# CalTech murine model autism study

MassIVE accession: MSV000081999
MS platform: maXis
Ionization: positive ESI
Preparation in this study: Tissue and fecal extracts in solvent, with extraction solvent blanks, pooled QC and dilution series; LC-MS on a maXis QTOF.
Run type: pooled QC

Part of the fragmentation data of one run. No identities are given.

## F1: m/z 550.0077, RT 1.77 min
mz,intensity
115.9589,21
117.9649,10
133.9689,21
157.0984,35
260.0378,10
337.2076,9
354.9382,11
361.0824,11
366.1420,9
379.1012,14
441.8720,10
452.5050,10
462.9686,9
500.7885,10
526.4976,19
526.9924,100
527.4991,19
528.0106,11
538.4900,9
538.9919,10
540.5170,14
547.2115,10

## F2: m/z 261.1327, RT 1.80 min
mz,intensity
132.9602,4
140.0058,4
143.1023,4
145.0255,4
158.9996,3
160.9143,6
171.0801,5
177.0105,4
179.1460,5
193.0059,3
195.0183,17
215.1288,3
218.0348,5
221.0784,3
241.1591,5
248.2534,3
248.9277,5
249.9451,2
251.1688,3
252.1476,4
257.9327,6
261.1327,100

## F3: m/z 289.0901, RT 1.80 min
mz,intensity
87.1031,7
101.0754,8
146.9618,8
170.9587,7
177.0254,9
178.0497,10
182.0487,7
195.0098,8
196.0178,8
204.1381,11
204.9984,8
208.9632,6
218.1178,7
221.8905,8
229.1541,6
236.9966,8
267.8846,6
281.9455,11
285.8864,7
286.9789,10
287.1923,9
289.0899,100

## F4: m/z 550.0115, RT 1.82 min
mz,intensity
115.9603,22
133.9729,21
149.0232,10
164.9898,12
237.1266,11
288.0585,10
300.9737,14
343.1670,13
366.4176,13
377.1509,12
519.4298,10
521.4237,11
526.0165,21
526.5084,25
526.9946,100
527.4942,26
527.9953,17
532.0173,11
537.9465,13
538.5076,12
547.3019,14
547.5088,10

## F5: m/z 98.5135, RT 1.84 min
mz,intensity
86.0092,21
87.0050,100
96.0105,83
96.1075,4

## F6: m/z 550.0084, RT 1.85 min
mz,intensity
79.9927,8
115.9636,24
133.9778,7
193.0689,7
224.9917,7
225.0204,9
245.9312,9
327.9851,6
464.1093,9
481.3057,6
487.0443,7
492.4067,7
519.0226,7
519.5158,7
526.5223,9
526.9926,100
527.4978,12
527.9934,10
528.5120,7
538.5104,22
539.5154,10
547.2712,6

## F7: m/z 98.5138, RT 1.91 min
mz,intensity
78.0014,42
86.0083,18
87.0041,100
96.0098,51

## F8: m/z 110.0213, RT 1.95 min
mz,intensity
77.9986,34
86.0081,12
87.0071,100
96.0125,53
98.0188,5
99.0147,25
108.0175,9
110.0215,20

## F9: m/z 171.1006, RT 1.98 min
mz,intensity
84.9570,16
131.9481,9
139.0213,12
146.0306,9
148.0210,12
150.9043,4
152.9550,11
159.0771,10
171.1016,100

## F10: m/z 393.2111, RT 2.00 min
mz,intensity
84.0838,11
130.0704,6
136.0641,9
179.0499,7
193.1269,12
213.0501,9
216.0928,7
241.0508,9
271.9981,7
274.0959,8
275.0025,7
286.1476,7
328.8473,8
331.1015,9
333.1669,11
345.0496,7
345.1945,9
365.0055,8
372.9398,8
375.2549,8
391.0861,7
393.2129,100

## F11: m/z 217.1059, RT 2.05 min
mz,intensity
111.9864,4
127.0744,2
132.9583,5
133.9319,3
139.9966,4
142.0862,6
149.0814,7
150.9751,7
152.9778,9
155.9774,12
156.9664,6
173.9856,26
174.9524,4
174.9803,4
181.1277,7
192.9958,4
209.9719,4
210.9863,7
212.9818,4
217.1053,100

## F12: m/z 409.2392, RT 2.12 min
mz,intensity
83.0590,5
84.0822,10
86.0966,11
110.0747,16
120.0833,7
157.1358,7
170.9413,6
175.1037,5
181.1124,11
209.1022,10
217.1338,16
234.1785,4
249.0690,5
257.0286,6
261.1574,8
296.9532,5
311.0829,6
337.2098,7
355.1546,5
376.2141,5
407.2068,5
409.2373,100

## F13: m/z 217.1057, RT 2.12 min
mz,intensity
132.9614,11
133.0496,8
137.9236,8
142.9533,4
150.9734,9
155.9749,20
163.1094,9
168.9767,5
173.9825,35
174.9585,12
174.9884,15
181.1240,8
188.9875,12
189.9693,7
192.9874,10
210.9877,8
211.9916,10
217.1086,100

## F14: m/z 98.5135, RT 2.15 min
mz,intensity
77.9993,43
87.0065,100
87.0896,7
90.9498,19
95.0101,17
96.0110,77

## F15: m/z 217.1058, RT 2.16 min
mz,intensity
95.0834,8
129.9977,12
131.0055,9
132.9274,10
132.9662,10
133.9263,8
144.9601,10
147.0015,10
156.9761,15
169.8610,7
173.9812,23
174.9400,14
175.9808,9
181.1109,8
184.9490,9
189.0874,8
191.9513,8
192.9614,8
204.0479,12
209.0017,7
214.0114,10
217.1062,100

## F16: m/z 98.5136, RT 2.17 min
mz,intensity
78.0026,7
86.0086,17
87.0058,100
90.9488,10
96.0106,44

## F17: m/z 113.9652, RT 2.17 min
mz,intensity
90.9462,20
113.9652,100

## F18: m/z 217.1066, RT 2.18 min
mz,intensity
119.0820,13
129.0734,11
149.0116,10
151.9731,13
153.9312,8
155.9704,19
156.1351,12
158.9996,10
173.0335,7
173.9868,35
174.1080,11
174.9905,9
177.0121,10
190.0805,11
191.9888,15
192.9885,11
195.0176,8
197.0389,8
198.1564,8
199.0088,15
210.9934,18
217.1060,100

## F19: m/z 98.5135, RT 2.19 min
mz,intensity
77.9979,15
86.0113,16
87.0042,100
95.0094,15
95.9732,11
96.0117,59

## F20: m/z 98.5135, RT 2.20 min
mz,intensity
87.0052,100
90.9486,12
95.0138,13
96.0099,83
96.8790,10

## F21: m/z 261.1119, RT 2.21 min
mz,intensity
79.0534,5
116.9862,7
117.0648,4
136.0112,5
155.9760,6
159.0013,5
159.9700,5
166.9171,5
190.9950,5
219.0960,11
223.0547,8
227.0614,4
237.0225,7
237.1057,5
241.1552,3
246.1404,5
255.0400,4
261.1140,100

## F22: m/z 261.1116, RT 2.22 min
mz,intensity
87.0457,6
98.9750,4
119.9706,7
129.1057,5
149.0110,4
158.9987,8
160.0798,6
168.0761,7
187.9232,4
195.0231,10
197.1163,6
207.0412,6
213.9998,4
216.1535,3
219.1481,3
230.0799,6
231.0941,4
237.1064,4
261.1095,100

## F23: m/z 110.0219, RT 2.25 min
mz,intensity
86.0088,9
87.0061,100
95.0121,15
96.0109,94
99.0141,43
99.9486,10
110.0227,23

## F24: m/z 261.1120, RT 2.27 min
mz,intensity
98.9741,10
136.9514,7
142.9943,8
163.0789,5
166.9839,7
176.0166,11
176.9108,8
177.0107,6
190.9779,6
195.0256,7
198.0189,9
198.9980,8
199.0327,7
215.0278,7
218.0268,7
219.0961,5
222.0002,5
225.0526,9
236.0077,6
237.1012,9
256.0655,6
261.1082,100

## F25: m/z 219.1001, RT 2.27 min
mz,intensity
117.0713,6
132.0613,5
145.9632,5
149.9919,8
150.9870,7
158.0186,7
175.9839,10
176.0324,8
177.0214,6
189.0963,10
193.0229,8
195.0152,16
201.1181,9
207.0086,5
219.1019,100

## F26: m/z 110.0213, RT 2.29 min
mz,intensity
78.0030,18
87.0047,100
96.0118,94
97.0313,16
99.0121,70
99.9505,34
105.0145,32

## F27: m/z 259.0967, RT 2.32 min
mz,intensity
113.9672,7
114.0654,7
131.9738,8
157.9845,7
168.0389,9
168.9228,10
169.0037,6
176.0271,6
186.9857,7
198.0896,5
198.1214,7
208.9034,11
217.9906,8
219.1001,15
220.0987,6
223.1303,11
225.0651,5
229.9527,9
230.9984,5
236.0042,26
236.9989,11
259.0955,100

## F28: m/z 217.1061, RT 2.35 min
mz,intensity
113.9632,6
132.9605,5
133.8818,7
133.9316,7
136.9687,7
142.9639,8
143.0257,5
155.9751,8
166.8981,6
173.9769,5
173.9941,9
174.9568,7
174.9784,11
175.9749,11
189.0399,6
189.0894,6
190.9626,8
192.9634,7
195.0181,20
197.0149,7
211.0160,9
217.1028,100

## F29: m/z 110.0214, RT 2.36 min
mz,intensity
86.0073,20
87.0052,100
96.0115,69
99.0151,14
99.9496,8
103.9977,10
105.0163,11
106.0176,11
108.0226,18

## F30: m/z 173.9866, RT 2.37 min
mz,intensity
108.9155,17
128.0668,13
131.9252,33
131.9547,13
131.9762,35
136.9334,13
148.0569,28
148.9752,13
149.9395,49
150.0142,39
150.9446,16
150.9673,19
151.9397,21
151.9802,14
154.9892,33
155.1306,28
155.9782,56
156.0964,37
156.9693,19
161.0706,21
169.9448,16
173.9877,100

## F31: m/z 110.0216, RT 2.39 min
mz,intensity
82.9976,10
86.0075,15
87.0059,100
96.0109,31
98.0089,5
98.0156,8
99.0143,41
99.1304,4
99.9413,6
101.0180,10
107.0162,14
108.0195,11

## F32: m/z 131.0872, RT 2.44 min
mz,intensity
84.0617,10
86.0983,20
100.9468,9
105.0423,4
113.9658,6
115.0511,5
116.0630,15
118.0162,7
128.0209,9
131.0868,100

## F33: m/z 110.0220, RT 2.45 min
mz,intensity
86.0071,21
87.0047,98
95.0155,22
96.0128,100
97.0136,41
98.0144,50
98.9707,8
99.0140,87
99.9490,18
110.0212,8

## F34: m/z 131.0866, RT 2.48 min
mz,intensity
86.0985,16
88.9057,5
97.0098,5
110.0131,4
113.9636,16
115.0596,5
119.0191,14
120.0039,5
131.0876,100

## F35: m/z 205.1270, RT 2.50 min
mz,intensity
121.0288,7
132.8880,5
136.1193,5
143.0792,7
145.1058,9
158.9962,7
162.1309,5
163.1162,12
169.0611,9
172.0296,6
173.0218,6
180.9803,7
181.1226,13
184.0453,9
184.0743,7
187.0777,9
187.1137,14
188.0638,5
188.1053,7
199.0063,5
199.9945,5
205.1254,100

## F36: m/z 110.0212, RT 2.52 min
mz,intensity
78.0015,23
86.0073,12
87.0053,100
88.0061,18
90.9487,7
96.0097,80
97.0120,8
98.0164,9
99.0142,19
100.0424,10
104.0186,11
105.0129,20
106.0175,10

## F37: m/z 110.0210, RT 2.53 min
mz,intensity
77.9985,15
86.0086,9
87.0052,95
88.0090,12
90.0077,5
95.0141,24
96.0108,100
98.0149,41
99.0151,11
105.0193,11
107.0203,17
110.0199,13

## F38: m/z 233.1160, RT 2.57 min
mz,intensity
116.0121,9
164.9860,5
167.0860,5
192.9372,5
193.9643,4
209.0170,15
210.0703,9
215.1624,13
225.0610,8
230.0208,8
233.1171,100

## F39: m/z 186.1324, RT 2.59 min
mz,intensity
86.0982,12
103.0265,15
107.9469,15
116.9723,10
120.9845,9
121.0286,13
132.0370,15
134.9666,16
136.0001,11
140.0047,10
145.1035,13
159.0862,14
159.1208,12
161.9712,14
163.0153,9
163.1151,100
164.1175,20
166.9761,9
167.0211,14
181.0176,10
181.1294,43
186.1302,39

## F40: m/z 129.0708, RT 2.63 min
mz,intensity
119.0099,7
129.0715,100

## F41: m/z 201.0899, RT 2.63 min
mz,intensity
84.0814,8
98.9768,8
107.0892,11
116.0032,6
131.9761,6
138.0908,8
146.9977,9
150.9734,6
158.9596,6
159.9675,5
161.0995,8
169.1016,5
171.0844,8
173.9836,7
176.9770,9
177.9576,9
191.0265,9
194.0287,7
195.9637,6
201.0901,100

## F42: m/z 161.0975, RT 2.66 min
mz,intensity
115.9677,6
128.0602,12
129.0733,100
130.0789,10
131.0882,51
132.0779,6
134.9872,6
136.9551,9
143.0911,10
158.0746,5
161.0965,91

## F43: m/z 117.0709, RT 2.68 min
mz,intensity
91.0539,3
93.0206,2
115.0561,13
117.0711,100

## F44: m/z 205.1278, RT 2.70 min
mz,intensity
103.0270,12
115.9647,6
117.0666,4
131.9621,5
146.0673,9
149.0328,5
149.0598,5
159.1264,5
163.1131,23
165.0087,4
181.1263,5
181.9799,5
184.9384,7
185.0748,6
187.0977,9
187.1200,31
188.1041,5
188.1339,8
191.0020,6
198.9717,6
205.1261,100

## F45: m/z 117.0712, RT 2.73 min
mz,intensity
115.0546,9
117.0714,100

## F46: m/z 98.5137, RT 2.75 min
mz,intensity
86.0385,44
87.0039,35
88.0061,36
96.0094,100
97.0103,29

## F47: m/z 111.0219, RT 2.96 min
mz,intensity
78.9986,20
79.0201,10
83.9985,17
87.0067,100
88.0041,29
89.0045,18
96.0094,64
97.0113,24
98.0022,12
99.0149,68
100.0141,41
109.0237,24

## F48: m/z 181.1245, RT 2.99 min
mz,intensity
96.9612,7
96.9806,9
98.9774,19
99.0439,5
117.0632,4
125.1075,5
126.9722,6
134.9975,8
138.1058,8
138.9573,7
140.9492,7
141.9615,13
156.9553,8
157.9781,6
158.9739,6
159.9747,10
163.1366,7
168.0308,8
181.1246,100

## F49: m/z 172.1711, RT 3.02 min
mz,intensity
90.9029,4
113.0259,5
116.1062,5
129.0727,12
131.9312,8
132.0062,6
144.9758,5
149.9426,5
150.0149,4
154.1193,4
155.9707,7
167.9508,11
167.9750,4
172.1707,100

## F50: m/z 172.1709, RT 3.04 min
mz,intensity
81.0672,8
131.9319,6
143.0832,7
149.9664,14
162.0068,5
165.9778,7
167.9285,8
172.1721,100

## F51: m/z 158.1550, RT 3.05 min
mz,intensity
98.9754,6
102.0932,6
115.9662,17
116.9850,8
117.9611,14
127.0574,4
131.0891,10
133.9808,14
135.9663,8
139.0714,6
142.0781,7
158.1560,100

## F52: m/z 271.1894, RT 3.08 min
mz,intensity
95.0537,65
115.9661,53
135.0800,42
148.1185,67
149.1333,51
153.0675,74
168.1451,58
179.0290,46
192.8469,46
196.1432,44
207.9935,56
220.9227,46
228.9908,100
229.8605,49
230.0775,95
230.9874,49
246.9863,44
251.2034,46
252.2009,53
253.2233,91
255.1593,60
258.0398,51

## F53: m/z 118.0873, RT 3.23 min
mz,intensity
77.9139,8
107.0018,8
114.9528,6
118.0865,100

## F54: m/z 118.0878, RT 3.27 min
mz,intensity
76.9323,6
93.9600,6
104.9272,6
115.9687,8
118.0873,100

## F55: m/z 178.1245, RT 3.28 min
mz,intensity
82.9132,7
119.0498,68
120.0505,17
121.0310,16
121.0596,14
131.0813,11
135.9268,12
137.9272,8
139.9932,7
155.0604,15
155.9777,14
159.9472,7
178.1218,100

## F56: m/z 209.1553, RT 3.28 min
mz,intensity
84.9613,6
86.0733,10
86.0983,8
115.0554,8
125.9865,10
126.9762,6
127.9921,9
129.0719,9
133.0090,9
134.9595,11
144.0930,7
161.0997,22
163.9809,7
167.0262,11
179.1069,7
191.1034,5
194.1277,10
196.0282,10
197.0781,12
198.0773,9
198.9720,7
209.1563,100

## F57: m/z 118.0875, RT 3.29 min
mz,intensity
91.0531,4
94.9454,4
99.9494,4
104.9418,4
111.0791,6
118.0874,100

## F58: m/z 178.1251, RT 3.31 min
mz,intensity
82.9832,8
115.0543,10
117.0737,7
118.9743,8
119.0492,5
120.0531,8
131.0815,8
136.9336,14
159.0515,11
161.0879,5
165.0408,9
178.1229,100

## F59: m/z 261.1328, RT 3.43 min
mz,intensity
119.0847,9
142.0780,9
149.9852,12
177.0122,7
187.0058,16
195.0207,20
202.9920,7
236.8763,5
237.0000,7
238.0231,7
239.0369,8
242.0213,20
261.1294,100

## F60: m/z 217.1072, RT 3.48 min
mz,intensity
111.9685,7
117.0710,9
120.0837,8
129.0665,7
131.0850,8
133.9361,11
149.0119,12
150.9834,8
151.9377,19
151.9662,10
152.9381,5
153.9377,7
173.1195,6
174.8990,5
174.9679,13
176.9548,8
185.0757,10
192.9627,8
193.0042,10
213.0013,5
217.1073,100

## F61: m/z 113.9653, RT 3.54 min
mz,intensity
90.9481,38
99.0055,10
102.9412,6
108.0098,9
108.9591,12
111.0129,17
113.9658,100

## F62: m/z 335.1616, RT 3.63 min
mz,intensity
174.9913,13
184.0913,11
217.9152,8
225.0349,11
228.2014,8
233.9048,8
247.0247,7
269.0572,9
272.9193,17
275.0153,5
284.0143,11
285.8585,8
286.8637,9
289.8923,17
291.8654,12
292.1523,8
307.9002,15
329.2019,13
333.2944,10
335.1647,100

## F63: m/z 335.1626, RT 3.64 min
mz,intensity
115.0410,13
140.0003,11
145.9740,13
154.1260,11
219.0315,7
245.9068,4
262.9968,5
266.0177,14
269.9510,9
278.8701,6
287.8915,9
288.8791,9
293.1147,9
310.9000,7
310.9752,11
312.8724,11
319.7820,9
326.9033,22
333.0632,12
333.2166,7
333.3032,13
335.1639,100
